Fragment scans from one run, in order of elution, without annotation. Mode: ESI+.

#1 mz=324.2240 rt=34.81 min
Ion m/z | relative abundance
:--- | :---
240.132 | 21
239.144 | 20
226.123 | 29
225.118 | 11
224.108 | 29
213.105 | 15
212.103 | 13
211.106 | 13
210.092 | 10
200.106 | 37
199.098 | 38
198.092 | 91
197.078 | 17
187.096 | 11
186.093 | 64
185.110 | 12
185.085 | 82
184.108 | 16
184.075 | 89
183.068 | 22
182.096 | 13
180.099 | 12
174.092 | 29
173.080 | 24
172.075 | 100
170.096 | 12
161.078 | 24
160.073 | 27
159.068 | 41
158.057 | 10
156.079 | 13
147.082 | 13

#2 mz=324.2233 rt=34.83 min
Ion m/z | relative abundance
:--- | :---
270.176 | 7
268.163 | 7
257.114 | 9
256.167 | 14
253.144 | 13
252.139 | 7
245.013 | 8
226.120 | 12
224.104 | 18
214.124 | 11
212.108 | 13
211.092 | 7
200.105 | 13
199.099 | 37
198.979 | 7
198.092 | 100
186.092 | 47
185.082 | 71
184.076 | 28
183.070 | 19
182.093 | 7
175.091 | 9
173.085 | 24
172.077 | 48
170.056 | 7
169.079 | 7
168.080 | 10
160.076 | 33
159.069 | 55
154.072 | 8
146.059 | 8
144.996 | 7
109.101 | 7
109.065 | 7
109.032 | 8
95.087 | 7

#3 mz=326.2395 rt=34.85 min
Ion m/z | relative abundance
:--- | :---
324.233 | 71
256.165 | 8
254.148 | 8
228.136 | 9
226.150 | 7
225.117 | 12
224.108 | 9
215.128 | 9
214.126 | 12
212.114 | 7
211.099 | 11
210.089 | 7
200.106 | 11
199.123 | 7
199.096 | 19
198.090 | 81
196.020 | 8
187.101 | 9
186.091 | 16
185.083 | 33
184.075 | 21
183.100 | 6
182.101 | 6
173.081 | 24
172.076 | 100
170.062 | 10
169.115 | 7
168.083 | 7
160.075 | 40
159.069 | 66
158.094 | 8
158.064 | 7
132.076 | 7
130.064 | 7
95.084 | 9
64.900 | 6

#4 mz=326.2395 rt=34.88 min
Ion m/z | relative abundance
:--- | :---
324.232 | 42
322.231 | 4
284.201 | 4
270.182 | 7
256.176 | 3
228.145 | 3
225.114 | 8
224.108 | 3
213.113 | 4
212.109 | 5
211.102 | 8
210.089 | 3
200.106 | 14
199.128 | 5
199.096 | 10
198.091 | 27
196.081 | 3
193.993 | 4
187.097 | 3
186.091 | 28
185.083 | 8
184.116 | 4
184.076 | 23
183.957 | 4
183.119 | 4
183.072 | 4
174.087 | 6
173.082 | 18
172.077 | 100
170.070 | 5
168.087 | 4
160.074 | 12
159.068 | 47
158.060 | 10
146.060 | 8
130.064 | 8

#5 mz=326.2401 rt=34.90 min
Ion m/z | relative abundance
:--- | :---
324.234 | 15
284.241 | 6
265.114 | 3
256.172 | 3
252.167 | 3
243.155 | 3
242.157 | 3
240.151 | 4
228.139 | 2
225.113 | 5
219.133 | 3
214.122 | 8
212.107 | 7
210.088 | 3
201.108 | 8
200.108 | 9
199.164 | 3
199.100 | 8
198.093 | 11
187.101 | 3
186.092 | 16
185.084 | 5
184.075 | 14
183.065 | 5
182.098 | 3
173.082 | 18
172.076 | 100
168.079 | 4
160.076 | 7
159.068 | 62
158.060 | 6
155.061 | 3
146.059 | 3
145.058 | 4
115.041 | 3
110.104 | 3

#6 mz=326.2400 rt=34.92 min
Ion m/z | relative abundance
:--- | :---
324.231 | 12
284.231 | 3
284.205 | 4
270.193 | 4
257.171 | 3
256.173 | 3
242.155 | 6
228.140 | 3
224.109 | 5
214.121 | 6
212.101 | 8
201.110 | 3
200.104 | 8
198.092 | 11
187.093 | 6
186.091 | 16
185.089 | 8
184.075 | 8
182.095 | 4
174.085 | 5
173.083 | 19
172.077 | 100
171.070 | 4
160.073 | 14
159.069 | 63
158.062 | 7
148.915 | 5
146.059 | 3
130.881 | 3

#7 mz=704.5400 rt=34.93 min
Ion m/z | relative abundance
:--- | :---
604.860 | 8
564.544 | 24
563.542 | 40
561.517 | 11
523.427 | 15
522.420 | 11
521.422 | 32
462.290 | 8
449.371 | 8
430.918 | 12
397.263 | 8
379.943 | 9
365.156 | 8
362.928 | 13
341.298 | 9
339.289 | 25
323.167 | 8
313.288 | 10
307.297 | 8
294.939 | 22
286.997 | 10
282.288 | 9
279.267 | 8
265.262 | 10
250.144 | 8
231.026 | 9
228.956 | 11
227.957 | 9
226.952 | 100
184.076 | 10
169.200 | 9
158.962 | 13
141.161 | 9
135.121 | 9
125.134 | 11
107.050 | 10

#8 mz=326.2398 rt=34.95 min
Ion m/z | relative abundance
:--- | :---
324.236 | 10
293.263 | 5
284.231 | 8
270.193 | 3
256.161 | 5
255.153 | 4
250.147 | 5
226.127 | 5
215.126 | 5
215.023 | 4
214.125 | 6
212.117 | 4
200.110 | 9
199.099 | 9
198.094 | 12
186.092 | 4
185.082 | 5
184.081 | 11
183.067 | 4
175.091 | 5
174.088 | 6
173.082 | 22
172.077 | 100
160.073 | 9
159.069 | 60
145.051 | 5
131.068 | 5
120.047 | 4
118.065 | 4
103.078 | 6

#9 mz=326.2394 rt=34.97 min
Ion m/z | relative abundance
:--- | :---
256.161 | 11
214.123 | 21
211.099 | 10
200.114 | 8
199.096 | 15
198.095 | 25
186.090 | 27
185.088 | 8
184.077 | 20
177.078 | 12
175.014 | 10
173.107 | 10
173.081 | 31
172.076 | 100
161.088 | 10
160.078 | 11
159.069 | 66
159.022 | 10
146.061 | 10
132.042 | 10
130.068 | 11
105.037 | 10

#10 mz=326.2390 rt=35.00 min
Ion m/z | relative abundance
:--- | :---
310.307 | 19
270.188 | 14
256.171 | 16
224.112 | 23
201.105 | 17
198.091 | 18
186.092 | 27
184.072 | 13
174.087 | 23
173.085 | 27
172.076 | 100
159.067 | 86
153.074 | 21
91.050 | 17

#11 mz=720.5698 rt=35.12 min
Ion m/z | relative abundance
:--- | :---
578.506 | 3
577.519 | 3
535.942 | 4
478.335 | 4
465.362 | 4
461.312 | 4
449.366 | 6
437.297 | 5
400.915 | 3
362.935 | 4
360.188 | 4
339.292 | 4
336.935 | 5
294.941 | 8
283.011 | 3
274.086 | 5
244.929 | 4
242.929 | 9
237.223 | 5
235.017 | 4
226.958 | 13
199.128 | 4
185.076 | 12
184.074 | 100
158.966 | 3
151.146 | 4
128.955 | 4
120.079 | 4

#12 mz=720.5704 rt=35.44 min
Ion m/z | relative abundance
:--- | :---
704.438 | 5
681.507 | 6
579.513 | 5
578.527 | 7
577.510 | 5
462.315 | 6
368.336 | 5
362.918 | 6
360.218 | 6
354.280 | 6
311.925 | 5
283.022 | 8
242.926 | 16
226.953 | 9
186.079 | 5
185.078 | 14
184.073 | 100
183.997 | 5
164.013 | 6
158.960 | 7
135.001 | 6
125.005 | 7
109.103 | 5

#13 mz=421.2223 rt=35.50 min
Ion m/z | relative abundance
:--- | :---
377.197 | 5
322.150 | 18
321.142 | 80
298.355 | 7
265.269 | 7
241.172 | 6
222.065 | 5
221.056 | 50
211.093 | 6
205.050 | 7
204.049 | 10
203.045 | 27
173.131 | 8
173.097 | 7
158.960 | 7
147.055 | 7
146.982 | 100
141.089 | 11
129.982 | 7
124.989 | 7
123.115 | 6
120.980 | 7
120.965 | 15

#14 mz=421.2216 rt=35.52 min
Ion m/z | relative abundance
:--- | :---
419.181 | 4
388.180 | 4
377.224 | 4
375.163 | 4
323.141 | 6
322.144 | 12
321.144 | 78
279.119 | 4
277.120 | 6
265.085 | 4
261.182 | 4
247.069 | 2
241.176 | 5
223.059 | 3
221.056 | 58
220.241 | 4
203.042 | 12
164.987 | 4
150.978 | 4
147.984 | 6
146.982 | 100
141.091 | 21
135.003 | 4
66.075 | 4

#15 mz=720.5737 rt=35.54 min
Ion m/z | relative abundance
:--- | :---
720.580 | 3
638.345 | 5
577.512 | 6
552.230 | 6
421.230 | 5
379.110 | 5
294.940 | 5
292.181 | 6
243.990 | 6
242.928 | 6
226.950 | 5
186.080 | 4
185.077 | 8
184.132 | 5
184.074 | 100
162.079 | 6
158.966 | 5
125.005 | 12
109.103 | 5
106.949 | 5

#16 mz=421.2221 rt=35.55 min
Ion m/z | relative abundance
:--- | :---
325.147 | 3
323.159 | 3
322.149 | 20
321.144 | 100
265.089 | 3
241.182 | 7
223.062 | 3
222.059 | 2
221.056 | 44
217.113 | 3
204.048 | 4
203.045 | 15
184.075 | 3
178.095 | 3
164.993 | 5
148.983 | 4
147.983 | 5
147.087 | 3
146.982 | 92
141.088 | 7
120.962 | 4
98.985 | 6
63.044 | 3

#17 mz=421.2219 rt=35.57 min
Ion m/z | relative abundance
:--- | :---
419.238 | 3
324.384 | 3
324.169 | 4
322.150 | 10
321.145 | 89
255.068 | 3
247.070 | 4
241.174 | 3
240.188 | 4
236.049 | 4
222.056 | 3
221.057 | 62
203.045 | 27
184.068 | 4
164.994 | 6
158.965 | 4
146.982 | 100
142.097 | 4
141.089 | 14
120.968 | 6

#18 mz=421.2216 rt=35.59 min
Ion m/z | relative abundance
:--- | :---
377.203 | 4
322.147 | 9
321.145 | 80
277.115 | 4
264.263 | 5
247.073 | 4
241.174 | 4
222.058 | 14
221.056 | 44
220.938 | 6
203.045 | 22
184.074 | 5
164.992 | 9
149.023 | 5
148.986 | 6
147.989 | 5
146.982 | 100
141.088 | 14
120.968 | 6

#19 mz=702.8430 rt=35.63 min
Ion m/z | relative abundance
:--- | :---
564.540 | 19
563.535 | 31
522.411 | 21
521.428 | 19
440.320 | 11
430.915 | 13
421.255 | 10
404.301 | 8
385.299 | 8
364.248 | 10
362.924 | 28
362.244 | 10
355.071 | 9
341.297 | 8
339.291 | 36
336.922 | 10
316.953 | 8
314.276 | 9
313.289 | 8
309.300 | 10
294.940 | 39
283.019 | 8
255.160 | 9
240.108 | 9
239.095 | 8
227.956 | 11
226.952 | 100
223.065 | 10
184.073 | 9
159.967 | 22
158.966 | 37
149.042 | 9
141.162 | 10
135.117 | 9
121.103 | 20
119.085 | 10

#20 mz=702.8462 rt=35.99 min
Ion m/z | relative abundance
:--- | :---
565.526 | 6
564.538 | 9
563.534 | 37
561.525 | 11
522.421 | 4
521.416 | 16
430.915 | 7
422.166 | 6
419.327 | 5
387.210 | 6
371.100 | 6
363.932 | 4
362.930 | 8
355.081 | 7
339.288 | 16
314.272 | 5
311.260 | 4
309.296 | 6
308.294 | 5
302.065 | 6
294.940 | 35
282.269 | 11
279.275 | 6
240.962 | 5
227.958 | 4
226.952 | 100
225.259 | 4
200.952 | 5
199.136 | 6
181.121 | 5
170.198 | 9
163.151 | 6
158.962 | 19
138.136 | 6
120.967 | 6

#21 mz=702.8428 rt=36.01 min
Ion m/z | relative abundance
:--- | :---
565.549 | 9
564.540 | 23
563.538 | 21
562.537 | 6
561.529 | 9
522.417 | 9
521.423 | 22
517.394 | 6
430.932 | 16
393.290 | 6
364.253 | 5
363.924 | 6
362.924 | 24
358.142 | 7
341.297 | 8
340.296 | 6
339.290 | 15
335.120 | 5
308.299 | 6
294.936 | 11
279.268 | 5
241.249 | 6
228.966 | 7
227.955 | 8
226.988 | 6
226.953 | 100
225.048 | 6
186.077 | 6
184.075 | 5
183.057 | 6
165.166 | 7
158.961 | 20
155.177 | 6
112.118 | 6
90.976 | 6

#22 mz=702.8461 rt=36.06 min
Ion m/z | relative abundance
:--- | :---
564.537 | 16
564.068 | 6
563.539 | 30
561.525 | 8
522.448 | 6
521.423 | 17
458.139 | 6
430.921 | 10
365.130 | 7
362.928 | 25
341.302 | 5
340.300 | 14
339.288 | 28
336.850 | 7
307.299 | 7
294.940 | 27
292.905 | 5
289.284 | 6
268.274 | 6
255.163 | 10
250.147 | 6
240.095 | 5
226.953 | 100
223.059 | 5
219.215 | 6
184.077 | 11
158.964 | 14
149.136 | 9
145.999 | 6
135.001 | 6
127.150 | 5
115.073 | 7
112.118 | 6
99.112 | 6
95.087 | 8
90.978 | 6

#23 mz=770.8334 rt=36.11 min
Ion m/z | relative abundance
:--- | :---
768.557 | 2
710.526 | 4
702.845 | 2
629.559 | 2
628.549 | 2
521.562 | 3
498.891 | 7
430.915 | 11
426.105 | 3
362.923 | 2
345.258 | 2
297.103 | 3
295.940 | 3
294.935 | 5
286.986 | 2
263.156 | 3
231.189 | 3
227.957 | 3
226.953 | 32
203.175 | 2
185.078 | 6
184.108 | 3
184.074 | 100
178.117 | 2
164.008 | 6
158.963 | 4
125.000 | 5

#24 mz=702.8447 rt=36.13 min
Ion m/z | relative abundance
:--- | :---
564.546 | 8
563.544 | 35
561.523 | 8
521.424 | 20
517.289 | 9
504.860 | 8
440.351 | 7
430.950 | 8
430.912 | 15
423.299 | 8
364.264 | 8
362.928 | 31
355.071 | 8
341.315 | 12
339.289 | 31
337.109 | 7
314.113 | 8
311.265 | 9
310.886 | 10
295.945 | 10
294.940 | 15
227.953 | 6
227.199 | 16
226.951 | 100
225.265 | 8
207.035 | 7
206.107 | 8
184.076 | 21
160.962 | 8
158.967 | 33
155.175 | 9
155.004 | 9
141.167 | 10
109.103 | 8
95.082 | 11
93.080 | 9

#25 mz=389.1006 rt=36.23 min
Ion m/z | relative abundance
:--- | :---
347.223 | 4
301.052 | 8
300.068 | 9
299.192 | 5
299.063 | 35
286.011 | 5
285.008 | 8
283.029 | 7
282.051 | 16
281.054 | 16
265.263 | 4
250.163 | 4
229.026 | 4
228.041 | 4
227.037 | 12
226.042 | 13
225.043 | 100
224.070 | 16
223.065 | 39
219.852 | 4
209.028 | 8
208.031 | 7
207.033 | 17
191.003 | 4
184.883 | 4
170.045 | 4
169.053 | 4
167.059 | 9
161.133 | 4
156.018 | 4
151.024 | 7
149.045 | 15
149.023 | 8
133.093 | 4
97.902 | 5
59.931 | 4

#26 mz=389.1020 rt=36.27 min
Ion m/z | relative abundance
:--- | :---
387.239 | 4
317.073 | 6
301.058 | 7
300.063 | 9
299.062 | 43
286.008 | 3
284.027 | 4
283.036 | 11
282.052 | 7
281.095 | 4
281.050 | 13
266.022 | 4
265.017 | 9
243.075 | 4
229.032 | 4
228.041 | 4
227.043 | 9
226.045 | 11
225.044 | 100
224.064 | 13
223.065 | 36
209.022 | 7
208.033 | 7
207.033 | 43
201.122 | 4
192.983 | 4
189.003 | 4
167.056 | 10
151.027 | 6
150.044 | 5
149.044 | 18
149.025 | 6
145.999 | 4
138.103 | 4
136.119 | 4
96.087 | 4

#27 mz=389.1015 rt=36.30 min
Ion m/z | relative abundance
:--- | :---
317.200 | 5
300.063 | 18
299.063 | 29
287.017 | 5
285.080 | 5
285.013 | 9
284.044 | 5
283.032 | 7
281.052 | 20
266.031 | 5
262.298 | 6
228.052 | 5
226.045 | 17
225.044 | 100
224.065 | 7
223.865 | 6
223.064 | 51
209.026 | 7
208.035 | 18
207.034 | 28
203.050 | 5
191.013 | 5
180.144 | 6
179.140 | 5
176.013 | 5
169.032 | 5
168.054 | 4
167.054 | 21
157.015 | 5
150.051 | 11
149.046 | 21
135.117 | 5
133.086 | 5
121.028 | 5
97.064 | 7
96.090 | 4

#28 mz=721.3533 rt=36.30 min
Ion m/z | relative abundance
:--- | :---
683.507 | 2
585.500 | 4
578.511 | 3
577.500 | 8
527.241 | 6
526.232 | 11
525.460 | 2
525.226 | 24
447.228 | 3
411.247 | 3
401.981 | 3
378.905 | 6
351.229 | 3
291.236 | 5
265.963 | 3
226.951 | 5
217.124 | 3
185.075 | 8
184.074 | 100
177.112 | 6
164.009 | 3
158.964 | 3
157.108 | 4
133.085 | 3
104.112 | 3

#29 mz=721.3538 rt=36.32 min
Ion m/z | relative abundance
:--- | :---
584.510 | 4
578.519 | 3
577.522 | 2
543.267 | 3
527.224 | 4
526.232 | 13
525.228 | 38
461.307 | 4
421.231 | 3
411.247 | 4
379.288 | 4
356.345 | 3
354.235 | 4
336.930 | 3
317.257 | 3
305.886 | 3
291.231 | 2
285.050 | 3
279.261 | 3
270.976 | 4
265.934 | 3
265.257 | 3
244.920 | 5
221.141 | 3
215.101 | 3
200.945 | 3
185.080 | 5
184.074 | 100
175.096 | 4
174.939 | 4
173.021 | 3
127.148 | 4

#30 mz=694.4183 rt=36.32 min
Ion m/z | relative abundance
:--- | :---
553.339 | 63
531.985 | 21
503.251 | 36
407.278 | 71
315.110 | 37
276.114 | 25
257.101 | 45
239.092 | 34
199.162 | 21
197.155 | 39
190.155 | 23
189.148 | 67
184.070 | 19
180.151 | 34
179.144 | 52
173.141 | 19
172.139 | 50
171.138 | 100
162.137 | 20
161.133 | 93
158.965 | 19
155.137 | 24
153.126 | 75
153.054 | 20
148.062 | 23
147.064 | 32
145.051 | 31
137.133 | 36
136.121 | 33
135.117 | 39
129.055 | 36
127.036 | 19
121.107 | 19
119.083 | 22
111.045 | 48
99.042 | 19

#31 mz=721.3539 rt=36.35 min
Ion m/z | relative abundance
:--- | :---
719.847 | 3
719.703 | 3
687.495 | 3
581.341 | 3
579.514 | 3
577.517 | 6
563.521 | 3
526.231 | 9
525.227 | 56
422.239 | 3
421.202 | 3
404.925 | 3
379.299 | 3
355.070 | 3
335.251 | 3
308.288 | 3
291.230 | 5
251.053 | 3
242.927 | 4
241.116 | 5
235.132 | 3
228.958 | 3
226.949 | 2
212.128 | 3
191.107 | 3
187.077 | 3
185.077 | 6
184.073 | 100
178.111 | 3
175.128 | 3
174.954 | 3
165.087 | 3
133.089 | 3
125.002 | 3
123.080 | 3
121.067 | 2

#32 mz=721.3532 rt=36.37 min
Ion m/z | relative abundance
:--- | :---
719.552 | 2
579.313 | 3
577.532 | 3
577.494 | 4
543.242 | 3
539.422 | 4
527.243 | 6
526.233 | 14
525.226 | 34
523.066 | 3
362.941 | 4
362.270 | 3
340.292 | 4
313.116 | 4
292.235 | 3
291.242 | 3
283.022 | 3
251.054 | 3
233.122 | 4
226.955 | 4
221.135 | 4
200.954 | 3
185.077 | 9
184.073 | 100
177.112 | 6
175.098 | 3
164.012 | 3
159.969 | 3
158.964 | 3
133.083 | 4
125.001 | 3
106.949 | 4

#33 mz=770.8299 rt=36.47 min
Ion m/z | relative abundance
:--- | :---
768.609 | 4
754.362 | 2
711.525 | 1
709.525 | 2
627.554 | 2
564.559 | 2
508.371 | 2
498.900 | 3
491.832 | 2
435.329 | 3
430.918 | 6
362.931 | 16
338.333 | 3
330.284 | 2
295.940 | 2
294.939 | 7
286.994 | 2
264.266 | 2
239.102 | 2
227.959 | 2
226.952 | 31
204.080 | 4
203.178 | 3
185.078 | 4
184.074 | 100
183.800 | 2
167.053 | 2
164.008 | 2
158.962 | 5
146.978 | 2
141.164 | 3
125.001 | 3

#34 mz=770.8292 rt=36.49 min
Ion m/z | relative abundance
:--- | :---
711.529 | 2
629.558 | 2
627.529 | 1
566.890 | 2
511.406 | 2
498.962 | 2
498.890 | 1
431.918 | 4
430.914 | 8
366.137 | 1
365.293 | 2
362.925 | 12
362.287 | 2
339.292 | 2
321.122 | 2
294.941 | 9
286.984 | 2
283.023 | 2
273.063 | 2
239.098 | 2
227.952 | 6
226.952 | 19
225.045 | 2
209.850 | 2
204.089 | 3
185.087 | 3
184.073 | 100
183.881 | 2
177.875 | 2
168.063 | 3
158.963 | 5
146.984 | 3
137.133 | 3
124.999 | 3

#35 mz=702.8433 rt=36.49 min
Ion m/z | relative abundance
:--- | :---
701.207 | 6
700.403 | 11
564.534 | 25
563.539 | 22
553.336 | 9
521.417 | 20
517.402 | 6
503.238 | 8
422.166 | 6
407.279 | 7
397.259 | 6
366.152 | 6
363.931 | 6
362.924 | 20
340.292 | 10
339.288 | 18
324.004 | 6
313.282 | 6
294.936 | 30
281.281 | 7
279.262 | 9
268.154 | 6
236.905 | 9
226.952 | 100
205.198 | 6
200.956 | 7
181.128 | 7
178.805 | 8
161.017 | 6
158.962 | 23
133.088 | 8
127.148 | 7
109.099 | 8
109.065 | 6
107.063 | 8
97.062 | 6

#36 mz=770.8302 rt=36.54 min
Ion m/z | relative abundance
:--- | :---
768.591 | 3
767.534 | 2
711.514 | 1
710.499 | 4
499.897 | 2
498.886 | 3
431.911 | 2
430.913 | 8
398.179 | 2
371.123 | 2
363.937 | 3
362.928 | 20
341.302 | 2
296.954 | 2
296.103 | 2
294.939 | 16
292.239 | 2
287.985 | 2
264.305 | 2
239.091 | 2
233.186 | 3
228.953 | 2
226.997 | 2
226.952 | 31
203.138 | 2
185.074 | 2
184.074 | 100
169.198 | 2
158.967 | 4
146.981 | 2
124.999 | 4

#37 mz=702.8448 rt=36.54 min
Ion m/z | relative abundance
:--- | :---
700.291 | 10
566.899 | 8
564.541 | 14
563.540 | 47
561.512 | 10
546.456 | 13
521.421 | 31
430.912 | 11
403.238 | 10
393.290 | 8
362.927 | 23
355.079 | 9
354.314 | 8
339.291 | 16
301.212 | 8
294.940 | 20
282.289 | 11
281.283 | 14
279.274 | 9
267.278 | 9
265.260 | 10
239.093 | 8
227.193 | 8
226.951 | 100
226.042 | 8
225.262 | 8
195.000 | 9
184.070 | 12
174.936 | 8
166.170 | 8
158.965 | 34
147.070 | 8
137.095 | 8
135.119 | 8
111.116 | 16
95.082 | 9

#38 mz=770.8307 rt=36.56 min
Ion m/z | relative abundance
:--- | :---
768.546 | 2
712.529 | 2
711.561 | 2
710.520 | 2
709.494 | 1
627.537 | 2
587.554 | 1
511.367 | 2
500.922 | 2
498.893 | 2
444.971 | 1
431.917 | 2
430.915 | 5
363.928 | 2
362.927 | 10
362.796 | 2
296.935 | 2
295.949 | 1
294.936 | 10
264.268 | 2
227.954 | 3
226.952 | 16
222.148 | 2
216.059 | 2
186.076 | 2
185.076 | 5
184.074 | 100
166.065 | 2
164.014 | 2
158.965 | 3
146.984 | 2
125.003 | 2

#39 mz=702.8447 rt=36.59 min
Ion m/z | relative abundance
:--- | :---
700.407 | 6
563.544 | 25
561.510 | 6
521.422 | 8
498.888 | 5
440.304 | 5
439.337 | 4
430.906 | 4
430.847 | 6
397.266 | 4
364.266 | 5
363.935 | 6
362.929 | 26
352.904 | 6
340.292 | 7
339.289 | 20
313.276 | 8
308.301 | 6
307.317 | 6
299.065 | 5
294.937 | 15
281.288 | 7
268.156 | 6
265.254 | 6
255.160 | 10
247.243 | 6
226.953 | 100
225.263 | 6
225.074 | 6
183.202 | 6
177.170 | 6
158.966 | 17
133.086 | 6
114.132 | 6
109.099 | 6
97.103 | 13

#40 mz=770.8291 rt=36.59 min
Ion m/z | relative abundance
:--- | :---
768.588 | 1
768.510 | 2
711.528 | 3
709.521 | 2
629.549 | 2
628.534 | 3
566.874 | 3
565.568 | 1
513.393 | 2
505.351 | 2
498.894 | 3
481.379 | 3
443.192 | 2
430.915 | 3
362.928 | 6
355.066 | 2
341.305 | 2
301.140 | 2
295.945 | 2
294.939 | 11
228.948 | 2
227.956 | 2
226.952 | 23
195.002 | 2
185.079 | 5
184.159 | 3
184.074 | 100
164.011 | 4
158.966 | 3
151.075 | 3
124.998 | 2

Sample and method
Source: Pseudomonas aeruginosa
MS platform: maXis
Preparation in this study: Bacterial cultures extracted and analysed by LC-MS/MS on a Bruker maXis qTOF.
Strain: PAO1
Genotype: wild type
Data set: Paeruginosa PAO1 - PhzF2 metabolomics
